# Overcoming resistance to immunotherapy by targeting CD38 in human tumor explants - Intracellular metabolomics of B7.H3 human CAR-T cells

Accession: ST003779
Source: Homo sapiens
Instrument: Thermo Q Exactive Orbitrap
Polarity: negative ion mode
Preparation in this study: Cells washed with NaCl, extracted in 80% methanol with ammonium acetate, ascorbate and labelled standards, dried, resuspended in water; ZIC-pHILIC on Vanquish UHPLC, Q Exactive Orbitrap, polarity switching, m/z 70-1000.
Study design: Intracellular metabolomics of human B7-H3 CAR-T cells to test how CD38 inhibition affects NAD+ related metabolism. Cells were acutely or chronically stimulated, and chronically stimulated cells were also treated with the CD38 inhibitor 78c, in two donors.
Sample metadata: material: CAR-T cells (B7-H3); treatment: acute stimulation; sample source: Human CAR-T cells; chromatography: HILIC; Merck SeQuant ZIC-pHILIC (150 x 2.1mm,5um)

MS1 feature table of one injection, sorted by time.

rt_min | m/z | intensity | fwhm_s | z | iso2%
1.63 | 421.226 | 4.3e5 | 13 | - | -
1.63 | 806.593 | 4.1e5 | 20 | 1 | -
1.63 | 776.561 | 3.2e5 | 10 | 1 | -
1.63 | 866.558 | 3.2e5 | 15 | - | -
1.63 | 720.499 | 3.0e5 | 12 | 1 | -
1.63 | 742.540 | 2.8e5 | 17 | - | -
1.63 | 804.578 | 2.2e5 | 22 | 1 | -
1.63 | 779.566 | 1.7e5 | 18 | - | -
1.63 | 880.610 | 1.7e5 | 10 | 1 | -
1.63 | 700.530 | 1.6e5 | 10 | - | -
1.63 | 814.562 | 1.5e5 | 12 | - | -
1.65 | 820.573 | 1.2e6 | 18 | 1 | -
1.65 | 828.577 | 7.3e5 | 15 | - | -
1.65 | 870.589 | 7.0e5 | 16 | 1 | -
1.65 | 854.594 | 5.6e5 | 18 | 1 | -
1.65 | 792.541 | 4.6e5 | 17 | 1 | -
1.65 | 852.579 | 4.1e5 | 17 | 1 | -
1.65 | 775.551 | 3.6e5 | 15 | - | -
1.65 | 840.543 | 2.1e5 | 13 | - | -
1.65 | 761.548 | 2.1e5 | 16 | 1 | -
1.65 | 896.603 | 1.9e5 | 15 | 1 | -
1.65 | 878.594 | 1.9e5 | 16 | 1 | -
1.65 | 267.099 | 1.6e5 | 16 | - | -
1.67 | 671.143 | 7.3e5 | 13 | 1 | -
1.67 | 232.083 | 2.7e5 | 12 | - | -
1.67 | 311.295 | 2.6e5 | 14 | - | -
1.67 | 830.591 | 2.1e5 | 18 | 1 | -
1.67 | 282.110 | 1.7e5 | 13 | - | -
1.69 | 339.199 | 1.3e6 | 14 | 1 | 9
1.69 | 750.547 | 7.5e5 | 19 | - | -
1.69 | 778.563 | 3.6e5 | 20 | - | -
1.69 | 397.226 | 2.5e5 | 14 | - | -
1.69 | 323.189 | 2.2e5 | 14 | - | -
1.69 | 367.215 | 1.9e5 | 13 | - | -
1.69 | 921.321 | 1.5e5 | 9 | - | -
1.70 | 435.957 | 1.1e6 | 9 | 1 | 11
1.70 | 313.078 | 6.2e5 | 16 | 1 | -
1.70 | 239.140 | 4.0e5 | 45 | - | -
1.70 | 309.173 | 3.9e5 | 13 | - | -
1.70 | 353.200 | 2.9e5 | 13 | - | -
